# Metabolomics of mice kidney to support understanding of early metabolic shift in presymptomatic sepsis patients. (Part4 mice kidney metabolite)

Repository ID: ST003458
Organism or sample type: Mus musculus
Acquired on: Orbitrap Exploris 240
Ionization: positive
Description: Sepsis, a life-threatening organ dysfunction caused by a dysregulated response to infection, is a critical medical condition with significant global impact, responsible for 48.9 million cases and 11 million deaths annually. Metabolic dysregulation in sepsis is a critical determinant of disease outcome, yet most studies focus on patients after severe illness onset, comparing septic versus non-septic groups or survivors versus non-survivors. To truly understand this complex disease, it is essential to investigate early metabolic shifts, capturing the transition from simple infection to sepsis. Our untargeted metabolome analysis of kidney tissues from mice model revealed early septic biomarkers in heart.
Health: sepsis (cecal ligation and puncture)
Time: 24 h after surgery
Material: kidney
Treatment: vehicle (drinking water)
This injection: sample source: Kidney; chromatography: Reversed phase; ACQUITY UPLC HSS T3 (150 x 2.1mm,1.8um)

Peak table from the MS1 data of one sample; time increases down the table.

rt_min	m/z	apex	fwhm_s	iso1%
7.14	673.182	2.8e5	4	-
7.14	184.133	2.7e5	3	-
7.15	555.354	9.1e5	3	52
7.15	366.176	8.3e5	3	-
7.15	219.138	5.7e5	3	-
7.15	335.134	5.2e5	3	-
7.15	821.459	4.4e5	3	-
7.15	373.090	4.3e5	3	-
7.15	229.143	4.0e5	4	-
7.15	301.162	3.5e5	3	-
7.15	798.202	3.0e5	3	-
7.16	229.227	9.8e5	3	-
7.16	537.301	5.9e5	2	-
7.16	241.141	5.1e5	4	-
7.16	574.590	2.9e5	3	-
7.17	374.229	1.4e6	3	-
7.17	354.179	1.0e6	3	-
7.17	614.838	8.5e5	3	-
7.17	765.450	8.3e5	3	108
7.17	396.211	7.0e5	3	-
7.17	577.367	6.9e5	3	67
7.17	169.122	3.9e5	6	-
7.17	455.739	3.6e5	3	-
7.17	180.102	2.9e5	9	-
7.18	378.239	7.1e5	3	-
7.18	658.975	6.1e5	3	-
7.18	223.130	5.8e5	5	-
7.18	599.381	5.6e5	3	-
7.18	536.343	5.5e5	3	-
7.18	107.085	5.3e5	6	-
7.18	659.176	5.2e5	3	-
7.18	688.888	4.9e5	3	-
7.18	823.466	3.9e5	3	69
7.18	659.377	3.8e5	3	-
7.18	321.131	3.6e5	3	-
7.18	658.775	3.1e5	3	-
7.18	466.264	2.9e5	3	-
7.18	698.144	2.6e5	4	48
7.18	81.070	2.5e5	5	-
7.18	163.075	2.4e5	5	-
7.18	830.255	2.4e5	4	-
7.19	366.237	1.2e6	3	-
7.19	462.290	2.8e5	3	46
7.20	615.355	1.8e6	2	31
7.20	415.292	1.1e6	3	-
7.20	621.393	5.6e5	3	-
7.20	437.274	4.7e5	3	-
7.20	672.383	4.5e5	3	-
7.20	677.366	4.3e5	3	-
7.20	839.979	2.9e5	3	159
7.20	417.250	2.8e5	3	-
7.20	699.348	2.6e5	3	-
7.21	840.228	5.5e5	3	53
7.21	743.389	4.1e5	3	-
7.21	330.239	3.4e5	4	-
7.21	352.221	3.3e5	4	-
7.21	672.584	3.3e5	3	-
7.21	686.991	2.7e5	3	-
7.22	439.253	1.2e6	3	-
7.22	331.142	7.0e5	3	-
7.22	417.271	6.0e5	3	-
7.22	273.167	5.9e5	5	-
7.22	858.239	4.6e5	2	-
7.22	749.426	4.3e5	3	-
7.22	857.986	3.9e5	3	81
7.22	453.268	3.3e5	3	-
7.22	117.091	3.2e5	6	-
7.22	233.115	3.2e5	3	-
7.22	665.420	3.1e5	3	-
7.22	207.159	3.1e5	6	-
7.22	686.591	2.9e5	4	-
7.23	498.816	1.7e6	3	55
7.25	155.047	1.5e6	3	-
7.25	327.170	1.4e6	3	-
7.25	177.112	1.2e6	3	-
7.25	103.039	1.1e6	3	-
7.25	199.094	9.4e5	3	-
7.25	127.015	6.2e5	3	-
7.25	121.049	5.9e5	3	-
7.25	832.156	4.3e5	3	-
7.25	832.825	3.9e5	2	-
7.25	101.060	3.6e5	7	-
7.25	479.310	2.9e5	3	-
7.26	366.181	5.9e5	3	-
7.26	356.254	5.0e5	3	-
7.26	633.341	3.7e5	4	-
7.26	689.593	2.8e5	3	-
7.27	613.429	8.8e5	3	-
7.27	601.372	8.0e5	3	-
7.27	732.429	6.0e5	5	40
7.27	189.037	5.0e5	3	-
7.27	392.254	3.2e5	5	-
7.27	861.742	3.0e5	3	-
7.27	689.394	2.9e5	3	-
7.27	528.376	2.8e5	3	-
7.28	88.021	1.1e6	3	-
7.28	151.112	1.1e6	3	-
7.28	223.130	9.0e5	3	-
7.28	179.107	8.6e5	6	-
7.28	133.101	8.0e5	3	-
